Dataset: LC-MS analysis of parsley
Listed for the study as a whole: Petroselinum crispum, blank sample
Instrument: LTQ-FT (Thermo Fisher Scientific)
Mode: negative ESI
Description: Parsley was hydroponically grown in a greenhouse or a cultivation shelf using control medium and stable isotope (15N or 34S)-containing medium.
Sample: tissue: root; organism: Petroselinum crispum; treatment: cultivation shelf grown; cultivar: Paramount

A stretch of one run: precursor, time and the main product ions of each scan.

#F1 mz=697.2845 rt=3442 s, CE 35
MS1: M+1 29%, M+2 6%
productMz <- c(271.9525, 306.0520, 467.3527, 493.3591, 511.4620, 521.2408, 601.3732, 607.3918, 609.5792, 611.3903, 623.1376, 635.3777, 651.2558, 653.3604, 679.1740)
RelativeIntensity <- c(1, 1, 1, 1, 100, 2, 1, 1, 1, 1, 5, 2, 1, 3, 4)

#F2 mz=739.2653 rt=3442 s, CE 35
productMz <- c(230.9735, 271.9809, 306.0819, 325.3041, 350.9722, 369.3641, 403.2932, 412.4518, 414.3592, 429.3116, 447.3193, 465.1664, 466.1298, 481.3247, 518.3948, 523.4368, 563.3051, 639.4767, 643.4131, 647.4449, 653.3387, 679.2567, 694.7864, 695.4890, 703.2310, 705.3607, 709.5382, 721.3106)
RelativeIntensity <- c(7, 7, 7, 9, 8, 15, 15, 6, 7, 9, 13, 8, 9, 8, 5, 6, 13, 5, 6, 6, 7, 7, 7, 18, 6, 14, 5, 100)

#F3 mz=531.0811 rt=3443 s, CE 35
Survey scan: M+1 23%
productMz <- c(283.0571, 327.0992, 445.2081, 484.3167, 487.1395, 513.1971)
RelativeIntensity <- c(5, 2, 43, 1, 100, 2)

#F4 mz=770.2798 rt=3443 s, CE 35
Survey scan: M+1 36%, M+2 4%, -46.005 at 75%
productMz <- c(269.1061, 306.2950, 307.2735, 403.2567, 435.2808, 436.0984, 447.1645, 497.5005, 545.2814, 563.2343, 592.2888, 595.2761, 625.2376, 635.1773, 651.1915, 653.3107, 671.2649, 673.1037, 695.2672, 703.4394, 709.2613, 711.1858, 721.5777, 723.3013, 727.2460, 735.2806, 739.3228, 753.2153)
RelativeIntensity <- c(27, 22, 7, 9, 6, 4, 5, 5, 100, 11, 4, 10, 4, 6, 5, 17, 5, 5, 5, 7, 12, 11, 4, 15, 24, 48, 21, 63)

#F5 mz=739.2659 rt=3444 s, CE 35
productMz <- c(231.0503, 284.1061, 306.1763, 318.2183, 324.9902, 359.2595, 369.1450, 395.3483, 413.2781, 429.2159, 447.1455, 481.2086, 523.2692, 541.0159, 562.7038, 563.3333, 610.2082, 621.1766, 652.9907, 661.2131, 677.1887, 679.2168, 695.2562, 703.3058, 705.3115, 716.9109, 721.3404, 722.1639)
RelativeIntensity <- c(19, 6, 16, 7, 6, 7, 13, 6, 5, 6, 15, 12, 10, 5, 5, 7, 17, 6, 9, 7, 10, 6, 34, 13, 13, 11, 100, 6)

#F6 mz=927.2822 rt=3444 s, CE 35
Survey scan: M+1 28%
productMz <- c(497.2737, 524.8711, 550.5152, 855.2946, 879.3472, 883.3640, 890.6038, 909.6602)
RelativeIntensity <- c(1, 2, 2, 41, 2, 100, 2, 3)

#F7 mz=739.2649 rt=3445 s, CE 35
productMz <- c(231.0279, 291.3084, 300.1959, 306.3036, 361.6558, 369.1057, 403.2839, 412.7474, 413.4332, 429.3193, 447.2127, 465.3634, 466.4390, 481.1282, 519.2825, 523.2169, 563.2679, 565.3815, 610.1508, 663.5948, 677.4434, 679.3324, 695.3221, 703.3064, 704.9142, 705.5162, 709.2891, 721.2733)
RelativeIntensity <- c(20, 5, 9, 16, 5, 12, 8, 5, 6, 7, 22, 7, 12, 7, 7, 8, 10, 5, 11, 5, 13, 12, 36, 13, 5, 10, 10, 100)

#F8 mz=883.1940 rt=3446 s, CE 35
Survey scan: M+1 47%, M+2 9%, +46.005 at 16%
productMz <- c(298.1005, 306.2190, 338.3087, 401.4585, 417.0054, 504.0147, 509.3299, 539.5134, 625.3135, 652.2674, 684.3011, 733.5375, 740.4715, 749.2886, 753.2372, 754.4474, 761.9103, 787.4984, 821.2687, 823.2928, 835.2480, 838.2433, 839.2016, 844.7936, 848.3043, 853.2054, 864.3270, 865.2245)
RelativeIntensity <- c(16, 41, 18, 24, 29, 42, 35, 29, 100, 25, 16, 36, 17, 21, 74, 33, 30, 21, 33, 47, 22, 71, 38, 15, 17, 29, 75, 78)

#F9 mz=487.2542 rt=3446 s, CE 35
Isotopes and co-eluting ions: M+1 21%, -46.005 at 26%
productMz <- c(240.1689, 273.1678, 283.1067, 287.7921, 299.1348, 349.6930, 355.3768, 379.2100, 383.1441, 390.6592, 399.1962, 405.3275, 407.3936, 417.4035, 419.0767, 420.9098, 429.2652, 435.2442, 441.1184, 443.2773, 445.1368, 449.3690, 451.1567, 456.9223, 463.8102, 467.3141, 469.0658, 472.5125)
RelativeIntensity <- c(5, 5, 67, 7, 12, 5, 7, 10, 6, 15, 8, 7, 7, 24, 7, 30, 9, 5, 38, 13, 100, 7, 21, 10, 10, 8, 29, 6)

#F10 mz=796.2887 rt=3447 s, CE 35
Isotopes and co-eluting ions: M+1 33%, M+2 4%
productMz <- c(254.0922, 323.0771, 341.3244, 357.1796, 375.0936, 383.3336, 417.2857, 442.2917, 452.2131, 453.1691, 470.4265, 486.2789, 487.2043, 504.2003, 505.2397, 520.0922, 521.2063, 537.6337, 538.3124, 539.2225, 545.1015, 667.3008, 668.0711, 734.4379, 753.3433, 762.4052, 778.3505, 779.3889)
RelativeIntensity <- c(12, 6, 7, 6, 8, 11, 13, 13, 10, 6, 10, 64, 21, 100, 30, 7, 7, 10, 36, 19, 7, 17, 6, 8, 8, 9, 76, 62)

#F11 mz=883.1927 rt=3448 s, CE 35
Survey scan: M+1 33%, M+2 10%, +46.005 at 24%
productMz <- c(389.6761, 433.4561, 482.3541, 486.3301, 528.3337, 541.6260, 578.2074, 609.2515, 625.2945, 651.4140, 678.4047, 687.3834, 731.4258, 736.2366, 739.1085, 744.5158, 753.4676, 755.2822, 797.2664, 818.3465, 833.4841, 837.3221, 838.1357, 839.6902, 847.1467, 861.1631, 864.4194, 865.2390)
RelativeIntensity <- c(11, 12, 12, 16, 12, 12, 12, 41, 100, 14, 23, 21, 21, 13, 12, 13, 51, 48, 59, 12, 11, 16, 13, 16, 23, 11, 46, 64)

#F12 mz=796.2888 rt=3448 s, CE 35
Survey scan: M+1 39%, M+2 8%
productMz <- c(254.0978, 323.2007, 375.1807, 383.2829, 408.2529, 417.3064, 418.1985, 442.2617, 460.2618, 468.2005, 470.3842, 471.5376, 486.2219, 487.2629, 504.2321, 505.1767, 520.3361, 538.2684, 539.3203, 667.3653, 718.3286, 744.5748, 752.4929, 761.2232, 762.4623, 763.3807, 778.2968, 779.3890)
RelativeIntensity <- c(6, 6, 6, 4, 5, 12, 4, 11, 7, 6, 7, 4, 40, 17, 100, 26, 5, 40, 11, 10, 6, 5, 6, 4, 10, 6, 43, 41)

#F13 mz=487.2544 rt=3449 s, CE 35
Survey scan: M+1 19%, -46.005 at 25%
productMz <- c(203.2600, 249.3015, 281.3226, 282.9153, 294.2870, 300.1478, 318.6929, 337.8156, 341.2242, 343.1901, 374.1803, 384.6754, 395.2272, 400.3331, 407.4124, 424.0424, 425.4916, 427.7296, 439.7346, 440.9081, 442.4117, 443.7485, 445.1364, 451.0435, 464.8581, 467.3018, 469.3135, 471.1736)
RelativeIntensity <- c(15, 12, 12, 100, 36, 12, 8, 10, 31, 10, 14, 16, 8, 9, 16, 31, 12, 12, 25, 55, 18, 10, 88, 61, 11, 11, 15, 28)

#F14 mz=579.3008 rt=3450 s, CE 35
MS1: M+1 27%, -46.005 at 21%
productMz <- c(253.2608, 262.9133, 278.8931, 282.8433, 285.1524, 306.0640, 313.0471, 314.9794, 385.3438, 387.1517, 433.0905, 445.3680, 461.2742, 463.2742, 477.4661, 489.2778, 499.1296, 501.3671, 505.2055, 507.2886, 517.2418, 531.5084, 533.4651, 535.2928, 537.3991, 549.2300, 561.1601, 570.8955)
RelativeIntensity <- c(2, 3, 2, 5, 3, 2, 2, 4, 10, 63, 6, 2, 4, 2, 2, 4, 3, 5, 19, 92, 3, 2, 100, 17, 2, 8, 14, 3)

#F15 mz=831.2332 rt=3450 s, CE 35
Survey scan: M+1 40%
productMz <- c(785.2457, 787.3349, 812.6360, 813.4917)
RelativeIntensity <- c(1, 100, 4, 2)

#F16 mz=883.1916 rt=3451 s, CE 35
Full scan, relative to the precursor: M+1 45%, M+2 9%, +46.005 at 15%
productMz <- c(323.2773, 362.2039, 376.1892, 381.1816, 393.2357, 472.3668, 504.1884, 538.2520, 550.3065, 608.6833, 609.3669, 625.3032, 687.3558, 688.7482, 715.4699, 729.1689, 739.1416, 799.0416, 806.2278, 809.7092, 821.4959, 838.2204, 839.0993, 839.7330, 850.4041, 864.5646, 865.5096, 867.2586)
RelativeIntensity <- c(28, 45, 22, 22, 25, 21, 26, 31, 39, 58, 28, 49, 30, 23, 27, 18, 38, 38, 17, 23, 27, 26, 100, 82, 38, 46, 22, 51)

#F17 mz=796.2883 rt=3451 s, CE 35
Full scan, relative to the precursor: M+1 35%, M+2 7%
productMz <- c(254.0460, 323.0925, 341.3250, 375.1821, 378.2828, 383.2238, 408.2650, 417.2907, 442.2760, 443.3334, 452.3395, 460.3841, 468.2567, 470.2242, 486.2491, 487.2547, 504.2642, 505.2994, 520.3022, 538.2596, 539.3134, 633.4223, 667.4083, 744.2632, 762.3463, 763.4124, 778.3331, 779.3143)
RelativeIntensity <- c(5, 5, 4, 10, 4, 4, 5, 14, 10, 4, 5, 7, 5, 4, 47, 19, 100, 29, 5, 27, 8, 4, 7, 6, 8, 10, 38, 23)

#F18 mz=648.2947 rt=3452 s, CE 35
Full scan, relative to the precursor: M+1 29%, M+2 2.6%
productMz <- c(210.0703, 254.1168, 272.1893, 273.1434, 291.0386, 306.1720, 375.3638, 475.2570, 519.1087, 601.7183, 606.3560, 612.4050, 625.7805, 630.4157)
RelativeIntensity <- c(6, 15, 100, 1, 1, 1, 28, 1, 2, 1, 2, 3, 2, 4)

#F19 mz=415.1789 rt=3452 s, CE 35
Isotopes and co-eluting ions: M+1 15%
productMz <- c(136.8178, 149.1021, 163.0858, 167.1227, 217.1261, 219.0021, 221.2200, 223.0539, 251.1440, 252.0555, 257.1042, 261.1729, 268.9586, 277.2880, 279.3181, 291.2106, 308.9472, 317.0461, 319.8817, 327.1646, 328.3256, 356.3865, 369.3118, 371.2458, 372.1041, 392.9858, 395.0206, 397.2686)
RelativeIntensity <- c(100, 2, 2, 3, 8, 5, 10, 2, 7, 2, 4, 5, 5, 6, 2, 12, 7, 2, 1, 2, 2, 1, 8, 5, 3, 1, 3, 19)

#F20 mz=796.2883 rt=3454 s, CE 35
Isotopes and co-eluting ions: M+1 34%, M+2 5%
productMz <- c(254.0802, 323.1214, 341.0728, 375.2738, 408.2323, 417.2422, 418.2554, 442.2746, 443.3635, 444.2809, 452.2870, 460.2315, 470.1753, 486.1957, 487.1655, 488.2847, 504.2208, 505.2889, 506.3529, 538.1514, 539.2349, 540.1337, 669.3707, 746.3029, 763.3676, 764.3815, 779.3638, 780.3208)
RelativeIntensity <- c(13, 10, 7, 10, 7, 13, 9, 9, 9, 8, 7, 7, 12, 40, 42, 29, 100, 99, 51, 14, 21, 21, 7, 8, 9, 10, 38, 52)

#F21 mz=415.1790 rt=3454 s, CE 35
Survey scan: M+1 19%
productMz <- c(135.9102, 136.8990, 149.0943, 167.0816, 177.1946, 193.1989, 217.0571, 219.0983, 221.1355, 223.1683, 235.0807, 251.1964, 257.2451, 259.2591, 261.2362, 269.0040, 270.0858, 275.1990, 285.2942, 291.2647, 309.2537, 328.2537, 344.8997, 351.3057, 369.1876, 370.8787, 397.1519, 406.0813)
RelativeIntensity <- c(6, 100, 2, 3, 3, 3, 9, 10, 9, 2, 2, 8, 8, 5, 10, 3, 1, 4, 2, 9, 10, 2, 2, 2, 4, 12, 17, 5)

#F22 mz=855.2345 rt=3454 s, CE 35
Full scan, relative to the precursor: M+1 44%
productMz <- c(272.1508, 306.1585, 379.2108, 411.0223, 414.3252, 426.3758, 447.3572, 483.3624, 494.0769, 511.2407, 541.0056, 545.4547, 547.1797, 551.1371, 563.5754, 569.4183, 589.2250, 627.3991, 757.3129, 767.2724, 768.1602, 793.3509, 810.6580, 811.3298, 823.4614, 836.2017, 837.1581, 846.2476)
RelativeIntensity <- c(3, 3, 3, 2, 7, 4, 7, 3, 3, 3, 3, 3, 2, 5, 4, 5, 3, 3, 3, 9, 3, 4, 49, 100, 3, 8, 15, 3)

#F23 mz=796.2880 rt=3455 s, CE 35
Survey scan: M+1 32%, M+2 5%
productMz <- c(254.0828, 375.2044, 376.2698, 383.1775, 417.2408, 418.3342, 442.2520, 443.2283, 452.2211, 453.2233, 469.2422, 470.2701, 471.3682, 486.1805, 487.2082, 488.1780, 504.2707, 505.2357, 506.2152, 538.2153, 539.2217, 540.1843, 745.3089, 746.3754, 763.2976, 764.4554, 779.2814, 780.3088)
RelativeIntensity <- c(10, 8, 7, 10, 13, 9, 15, 10, 10, 9, 7, 7, 7, 54, 46, 19, 96, 100, 44, 14, 23, 11, 11, 8, 12, 9, 50, 35)

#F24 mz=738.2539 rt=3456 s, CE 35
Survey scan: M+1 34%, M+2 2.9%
productMz <- c(254.0736, 272.0854, 306.1140, 307.1042, 403.1277, 414.2536, 432.2469, 447.1812, 465.3945, 466.4100, 489.3250, 530.4218, 562.8870, 563.5414, 577.4229, 579.3221, 581.2976, 610.3469, 659.3869, 677.3109, 679.3777, 687.3417, 691.3830, 695.3255, 703.3287, 709.2850, 720.6640, 721.2761)
RelativeIntensity <- c(5, 3, 15, 9, 8, 4, 7, 6, 4, 16, 5, 4, 16, 16, 4, 4, 4, 7, 4, 11, 7, 4, 7, 49, 26, 20, 8, 100)

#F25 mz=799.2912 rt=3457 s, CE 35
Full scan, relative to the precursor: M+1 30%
productMz <- c(254.1305, 377.1539, 383.1848, 416.7034, 417.3950, 435.3938, 442.2465, 443.1193, 444.3452, 452.3192, 454.1955, 470.1227, 471.3011, 486.2166, 487.2874, 488.2052, 489.1293, 504.2471, 505.2417, 506.1995, 507.1812, 539.3474, 540.2728, 541.2177, 746.5267, 764.4442, 780.2604, 781.3858)
RelativeIntensity <- c(8, 10, 9, 8, 10, 10, 15, 8, 12, 12, 8, 17, 11, 35, 30, 44, 20, 74, 56, 100, 27, 18, 34, 21, 8, 9, 50, 57)

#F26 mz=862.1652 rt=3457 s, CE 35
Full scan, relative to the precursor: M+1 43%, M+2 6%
productMz <- c(283.1137, 309.2874, 311.0136, 315.0862, 328.2365, 329.1758, 341.1162, 343.2112, 355.1722, 359.3372, 387.0635, 389.2473, 405.1461, 412.1865, 428.1602, 438.1050, 444.7535, 471.9905, 474.1954, 490.0694, 503.6032, 504.3864, 505.1106, 606.2205, 784.0906, 817.2616, 818.1157, 843.1812)
RelativeIntensity <- c(5, 2, 3, 7, 3, 2, 14, 10, 3, 3, 14, 2, 44, 39, 10, 4, 3, 7, 20, 100, 5, 4, 5, 4, 4, 29, 5, 4)

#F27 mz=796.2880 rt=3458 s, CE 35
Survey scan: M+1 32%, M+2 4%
productMz <- c(254.1060, 323.1211, 375.2242, 378.1512, 383.2319, 417.2714, 418.3080, 419.2823, 426.2755, 442.2725, 443.3130, 469.2797, 470.2642, 486.2067, 487.2245, 488.2979, 504.2489, 505.2671, 506.2745, 538.2844, 539.3053, 540.2449, 634.3607, 745.3100, 763.3585, 764.3333, 779.2097, 780.2859)
RelativeIntensity <- c(11, 10, 9, 7, 8, 13, 9, 8, 7, 9, 10, 9, 9, 52, 39, 24, 100, 97, 43, 20, 21, 9, 7, 11, 17, 8, 40, 42)

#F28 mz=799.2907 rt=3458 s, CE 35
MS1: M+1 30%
productMz <- c(254.1335, 417.2961, 418.2473, 419.2066, 442.1776, 443.2269, 444.3655, 452.2209, 453.3336, 470.3010, 486.1723, 487.2320, 488.2357, 489.3284, 504.2188, 505.2440, 506.1783, 507.1577, 539.1936, 540.2583, 541.3791, 669.1893, 746.4016, 754.3652, 763.5342, 764.4092, 780.3079, 781.2454)
RelativeIntensity <- c(12, 9, 9, 12, 8, 10, 9, 7, 8, 13, 35, 29, 36, 15, 64, 64, 100, 22, 14, 32, 12, 10, 11, 8, 7, 14, 66, 30)

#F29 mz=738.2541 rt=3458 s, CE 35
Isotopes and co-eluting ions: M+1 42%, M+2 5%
productMz <- c(272.0525, 306.2284, 307.1214, 385.1735, 403.2629, 413.2464, 429.1993, 431.9465, 465.0611, 466.2504, 519.1893, 531.4986, 562.3144, 563.2762, 565.4354, 566.8090, 594.5157, 595.4075, 609.3200, 621.2632, 659.4070, 677.3481, 691.2469, 695.2870, 703.2521, 709.3886, 720.7498, 721.3964)
RelativeIntensity <- c(5, 20, 14, 3, 3, 4, 3, 9, 4, 6, 3, 3, 3, 17, 6, 3, 3, 3, 3, 4, 9, 12, 4, 30, 12, 19, 14, 100)

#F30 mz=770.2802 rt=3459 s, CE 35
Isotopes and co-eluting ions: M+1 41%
productMz <- c(267.2312, 272.0587, 306.1285, 321.1368, 429.4969, 435.3176, 497.2334, 562.0711, 594.2194, 620.3896, 624.2841, 640.3732, 652.2083, 668.2562, 670.2664, 672.2622, 690.3242, 694.0871, 708.1667, 710.1745, 716.2874, 720.4993, 722.3337, 726.3586, 734.3044, 738.0609, 751.7261, 752.3273)
RelativeIntensity <- c(2, 8, 10, 2, 2, 4, 5, 4, 78, 3, 7, 3, 9, 3, 8, 3, 3, 2, 16, 17, 3, 4, 23, 6, 100, 6, 5, 67)

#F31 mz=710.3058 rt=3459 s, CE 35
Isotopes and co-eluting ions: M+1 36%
productMz <- c(241.8582, 254.1582, 272.0591, 288.0684, 306.1672, 403.3496, 437.3262, 534.0621, 537.5297, 539.4757, 566.0115, 570.3329, 581.4594, 622.4909, 648.2159, 665.8702, 666.4725, 692.3608, 693.5331)
RelativeIntensity <- c(1, 9, 5, 10, 100, 1, 2, 1, 2, 1, 1, 2, 3, 1, 3, 8, 85, 14, 1)

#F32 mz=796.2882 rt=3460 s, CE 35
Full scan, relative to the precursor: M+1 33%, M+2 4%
productMz <- c(254.2626, 291.1647, 323.2779, 341.2089, 346.2453, 375.2838, 378.2589, 383.2604, 408.3127, 417.1805, 424.2231, 442.2491, 452.2495, 460.4114, 468.1398, 470.2223, 486.2249, 504.3201, 520.1866, 536.0867, 538.2693, 546.3495, 633.4410, 667.2603, 744.1660, 752.4187, 762.2772, 778.3531)
RelativeIntensity <- c(6, 3, 6, 4, 2, 7, 3, 6, 4, 13, 5, 9, 7, 6, 8, 5, 52, 100, 4, 3, 18, 4, 5, 4, 8, 2, 12, 35)

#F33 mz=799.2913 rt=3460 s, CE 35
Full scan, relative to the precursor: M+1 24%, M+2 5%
productMz <- c(254.0888, 377.2181, 383.2405, 416.9809, 418.2010, 419.2710, 442.1602, 443.2659, 444.2368, 452.1823, 470.2215, 486.2103, 487.2365, 488.2632, 489.1730, 504.2308, 505.2604, 506.2246, 507.3000, 538.1495, 539.2557, 540.2315, 669.2283, 746.3096, 754.4387, 764.3441, 780.3047, 781.3372)
RelativeIntensity <- c(10, 10, 10, 9, 10, 12, 9, 8, 10, 8, 13, 41, 25, 44, 9, 80, 69, 100, 21, 9, 12, 39, 12, 12, 8, 19, 69, 23)

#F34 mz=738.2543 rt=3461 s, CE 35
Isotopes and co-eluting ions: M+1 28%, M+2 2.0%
productMz <- c(272.1396, 306.0629, 307.1773, 431.4816, 432.3262, 465.7423, 466.4049, 519.2376, 530.2206, 531.1302, 551.3553, 562.2639, 563.3729, 564.2175, 595.2683, 610.2586, 633.4764, 635.1988, 659.3115, 677.4626, 679.2736, 691.3003, 695.2534, 703.4112, 707.2183, 709.2260, 721.2300, 721.8975)
RelativeIntensity <- c(10, 18, 15, 6, 7, 4, 5, 8, 5, 12, 4, 9, 43, 8, 17, 5, 5, 6, 9, 12, 7, 14, 37, 16, 4, 25, 100, 4)

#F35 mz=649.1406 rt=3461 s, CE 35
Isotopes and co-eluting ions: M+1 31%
productMz <- c(197.9379, 210.2457, 254.1472, 255.0959, 272.1149, 273.2191, 274.2263, 306.2907, 307.3333, 355.1796, 374.0150, 375.2864, 376.3837, 377.4095, 399.1439, 417.2351, 418.3453, 517.0555, 519.3818, 520.5854, 541.4720, 568.1168, 587.2850, 589.4069, 605.2261, 630.1747, 631.2925, 632.2982)
RelativeIntensity <- c(2, 4, 21, 5, 100, 10, 1, 3, 2, 2, 3, 22, 24, 1, 2, 1, 1, 1, 2, 3, 1, 2, 5, 4, 30, 2, 3, 2)

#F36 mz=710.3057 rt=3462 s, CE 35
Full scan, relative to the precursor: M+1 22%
productMz <- c(210.0653, 254.1022, 272.1189, 288.0582, 306.1155, 320.2749, 534.5030, 537.3264, 550.2654, 581.3029, 592.1880, 599.5966, 648.1955, 650.4970, 666.3605, 687.7724, 689.7466, 692.4579, 693.5949)
RelativeIntensity <- c(2, 10, 8, 7, 100, 1, 1, 2, 2, 1, 1, 2, 5, 1, 96, 3, 1, 9, 4)

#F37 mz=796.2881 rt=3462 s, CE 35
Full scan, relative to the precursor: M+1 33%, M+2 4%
productMz <- c(254.0912, 288.1883, 323.1484, 341.1949, 375.0727, 383.1528, 390.3314, 408.1746, 416.2667, 417.2828, 424.3564, 426.2293, 434.2687, 442.2808, 452.2322, 460.2786, 468.2863, 470.2991, 486.1907, 504.2900, 520.2715, 538.2102, 633.4459, 667.2912, 744.3710, 760.2082, 762.5139, 778.3585)
RelativeIntensity <- c(5, 4, 5, 3, 6, 3, 4, 3, 3, 12, 5, 5, 3, 10, 13, 6, 6, 6, 44, 100, 6, 21, 4, 3, 6, 2, 6, 28)

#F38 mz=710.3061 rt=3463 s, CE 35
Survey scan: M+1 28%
productMz <- c(254.1296, 272.1323, 288.1239, 306.1426, 307.2596, 403.2869, 437.1941, 562.1698, 566.1282, 581.1010, 581.7726, 608.3381, 647.0594, 648.3749, 658.3877, 664.9988, 666.3436, 692.2186)
RelativeIntensity <- c(5, 5, 5, 100, 1, 1, 3, 1, 1, 2, 2, 1, 1, 4, 1, 1, 90, 10)

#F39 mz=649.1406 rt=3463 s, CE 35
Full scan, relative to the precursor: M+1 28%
productMz <- c(210.1991, 210.9015, 254.0962, 255.2689, 272.0789, 273.2055, 274.2683, 288.2465, 291.0904, 306.2454, 307.2166, 308.2787, 313.0973, 375.3366, 376.3510, 457.4515, 463.7020, 468.3729, 519.7838, 522.2823, 551.4642, 559.2131, 560.4677, 588.9708, 603.1094, 605.1870, 630.3179, 631.4481)
RelativeIntensity <- c(5, 2, 20, 4, 100, 16, 3, 3, 3, 3, 3, 2, 4, 28, 9, 4, 2, 3, 5, 3, 3, 3, 2, 2, 7, 65, 8, 3)

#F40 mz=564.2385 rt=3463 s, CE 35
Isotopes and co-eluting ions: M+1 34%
productMz <- c(179.0690, 210.0312, 254.1145, 269.0625, 270.1467, 272.1913, 288.0305, 291.2549, 304.0972, 306.0745, 311.2203, 399.3232, 401.1372, 417.4254, 432.1004, 435.3538, 443.4924, 444.2507, 446.1855, 468.3066, 484.1648, 486.4312, 494.3828, 502.3965, 512.4370, 520.2673, 530.3220, 546.2618)
RelativeIntensity <- c(14, 13, 43, 63, 76, 100, 7, 23, 4, 22, 5, 4, 3, 4, 23, 13, 5, 4, 4, 5, 4, 21, 5, 9, 7, 25, 9, 29)

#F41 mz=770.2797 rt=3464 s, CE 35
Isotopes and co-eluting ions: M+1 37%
productMz <- c(306.0245, 321.1429, 435.3751, 497.2852, 508.5716, 545.2018, 546.4147, 562.2434, 594.2347, 618.8585, 624.4375, 652.1993, 668.2097, 670.3947, 690.1613, 708.2844, 709.7990, 710.4301, 719.8012, 720.4330, 722.3422, 726.1987, 734.2591, 738.2692, 740.2189, 745.5815, 752.1519, 752.8240)
RelativeIntensity <- c(15, 4, 7, 4, 5, 3, 3, 7, 100, 3, 5, 8, 4, 7, 4, 12, 3, 14, 4, 6, 19, 12, 67, 18, 7, 3, 85, 4)

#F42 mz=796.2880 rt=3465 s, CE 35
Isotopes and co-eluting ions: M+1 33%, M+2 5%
productMz <- c(231.0888, 254.1328, 288.0454, 375.2219, 378.1646, 383.2573, 390.2347, 408.2820, 417.2756, 424.3853, 426.2895, 429.0283, 442.1988, 452.2075, 460.2758, 468.2394, 470.3437, 486.3287, 504.2476, 520.2532, 538.2670, 546.2687, 564.3596, 633.2465, 667.4351, 744.3666, 762.3542, 778.3328)
RelativeIntensity <- c(2, 5, 3, 8, 4, 7, 2, 3, 10, 4, 2, 3, 5, 6, 7, 5, 5, 40, 100, 5, 18, 2, 2, 2, 3, 3, 9, 29)

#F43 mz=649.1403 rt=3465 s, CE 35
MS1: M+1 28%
productMz <- c(209.7642, 219.0585, 253.9765, 254.9843, 272.0785, 273.1430, 274.1930, 298.2137, 306.2041, 307.2191, 373.3373, 374.3649, 375.4223, 376.1861, 399.3696, 401.3295, 409.7682, 417.3478, 505.2887, 519.0667, 519.8511, 562.8502, 602.6747, 605.2694, 605.9736, 618.8394, 620.3891, 631.2907)
RelativeIntensity <- c(3, 3, 14, 4, 64, 13, 4, 3, 10, 2, 2, 12, 36, 19, 3, 4, 2, 3, 3, 4, 3, 6, 6, 100, 3, 3, 7, 9)

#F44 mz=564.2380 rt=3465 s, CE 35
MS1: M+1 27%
productMz <- c(178.8900, 210.1889, 254.1504, 269.0844, 270.2329, 272.0707, 291.2130, 304.2900, 306.1412, 348.2720, 360.3077, 366.2093, 383.2313, 399.2811, 431.1692, 432.1878, 435.2356, 443.3450, 444.3745, 468.4127, 477.4508, 486.2126, 494.5142, 502.6501, 512.2302, 520.2257, 530.4221, 546.2780)
RelativeIntensity <- c(13, 9, 46, 55, 63, 100, 25, 5, 27, 4, 6, 6, 3, 3, 4, 21, 9, 4, 3, 4, 3, 16, 4, 4, 6, 22, 8, 13)

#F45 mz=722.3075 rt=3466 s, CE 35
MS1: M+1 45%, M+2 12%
productMz <- c(254.1492, 306.0663, 307.0984, 308.2891, 355.3344, 425.7095, 447.2083, 449.3492, 464.5536, 494.4634, 535.4635, 539.5461, 593.1938, 607.2025, 630.5305, 631.2712, 635.4955, 642.5381, 646.4089, 660.5021, 677.5200, 678.3631, 686.2821, 689.1469, 690.0416, 700.4399, 703.2871, 704.3218)
RelativeIntensity <- c(22, 100, 35, 10, 9, 8, 6, 6, 7, 7, 6, 5, 7, 11, 8, 5, 9, 6, 10, 6, 21, 23, 6, 8, 14, 5, 38, 23)

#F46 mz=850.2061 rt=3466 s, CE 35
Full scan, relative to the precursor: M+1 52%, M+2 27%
productMz <- c(308.1157, 342.1104, 414.0834, 462.3982, 489.3905, 500.7630, 506.2111, 524.2643, 540.2336, 558.1240, 573.8120, 591.0308, 592.1021, 599.8464, 616.2658, 669.2895, 677.1361, 720.2463, 721.3173, 761.5541, 788.3617, 798.4156, 805.3000, 806.3157, 814.3273, 816.3601, 831.5880, 832.3242)
RelativeIntensity <- c(28, 6, 5, 6, 6, 6, 6, 5, 44, 50, 7, 5, 6, 8, 6, 5, 7, 7, 8, 5, 5, 13, 6, 9, 24, 10, 12, 100)

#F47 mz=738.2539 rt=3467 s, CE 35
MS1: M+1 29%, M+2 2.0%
productMz <- c(254.1580, 272.1909, 275.2485, 306.1952, 398.9493, 431.2607, 465.3553, 518.4630, 530.2186, 562.2022, 564.3492, 576.2147, 594.4620, 602.2284, 614.3069, 620.1453, 632.4396, 634.2733, 652.3359, 658.3289, 676.2871, 678.5352, 690.3724, 694.2256, 702.1723, 706.2746, 708.1876, 720.2394)
RelativeIntensity <- c(3, 9, 2, 24, 4, 8, 12, 8, 7, 100, 8, 5, 13, 3, 3, 4, 4, 9, 3, 9, 24, 4, 7, 44, 30, 3, 15, 93)

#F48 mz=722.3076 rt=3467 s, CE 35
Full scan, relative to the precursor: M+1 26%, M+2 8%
productMz <- c(306.1163, 307.2406, 399.3328, 415.4188, 447.5089, 448.2733, 465.1401, 466.3553, 478.2286, 516.5366, 546.1505, 572.4388, 624.8762, 662.4133, 663.7310, 675.5663, 676.9761, 677.9650, 678.6458, 683.3564, 689.5513, 690.5042, 694.6546, 699.4501, 703.5367, 704.2265, 705.0279, 707.4421)
RelativeIntensity <- c(100, 29, 6, 11, 6, 12, 7, 9, 12, 7, 15, 9, 8, 8, 12, 13, 16, 48, 15, 6, 8, 13, 6, 5, 10, 14, 11, 6)

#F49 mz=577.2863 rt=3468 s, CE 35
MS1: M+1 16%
productMz <- c(174.8874, 180.0980, 247.9585, 314.2037, 325.1742, 368.2746, 373.1214, 397.2561, 408.6528, 412.0190, 431.4656, 451.4612, 453.1222, 475.2029, 477.3713, 480.4174, 489.4128, 491.0049, 497.4588, 502.5963, 505.0186, 515.5964, 531.2498, 533.3371, 543.4675, 544.3490, 557.0241, 559.3401)
RelativeIntensity <- c(4, 3, 27, 7, 9, 3, 15, 12, 9, 3, 6, 11, 6, 2, 3, 4, 18, 5, 3, 14, 20, 6, 100, 63, 11, 9, 5, 26)

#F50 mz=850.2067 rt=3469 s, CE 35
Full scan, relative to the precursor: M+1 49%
productMz <- c(285.0165, 308.0851, 411.0732, 429.1760, 506.2271, 522.0949, 540.0569, 557.1666, 558.2309, 574.1784, 592.1722, 600.3005, 633.6340, 634.3669, 643.5626, 699.2316, 703.3275, 718.2326, 720.0864, 786.7225, 787.7264, 795.9863, 798.3000, 805.2894, 806.3391, 816.3041, 831.3471, 832.2687)
RelativeIntensity <- c(7, 21, 5, 6, 13, 5, 49, 5, 60, 4, 18, 9, 5, 4, 5, 5, 6, 7, 21, 5, 13, 6, 10, 9, 14, 7, 22, 100)

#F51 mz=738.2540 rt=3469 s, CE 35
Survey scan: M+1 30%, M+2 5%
productMz <- c(254.0301, 272.1625, 306.1213, 369.3315, 431.2348, 433.4728, 466.1363, 510.4673, 518.2215, 530.2144, 558.1800, 562.2853, 564.3215, 576.2725, 594.3029, 614.3794, 634.2658, 650.2109, 658.2994, 676.2697, 678.2236, 690.3469, 694.3108, 702.2368, 706.3591, 708.3488, 719.5659, 720.2859)
RelativeIntensity <- c(3, 9, 18, 2, 2, 2, 2, 2, 10, 2, 2, 100, 4, 2, 9, 3, 3, 2, 17, 24, 6, 4, 38, 30, 2, 5, 8, 78)
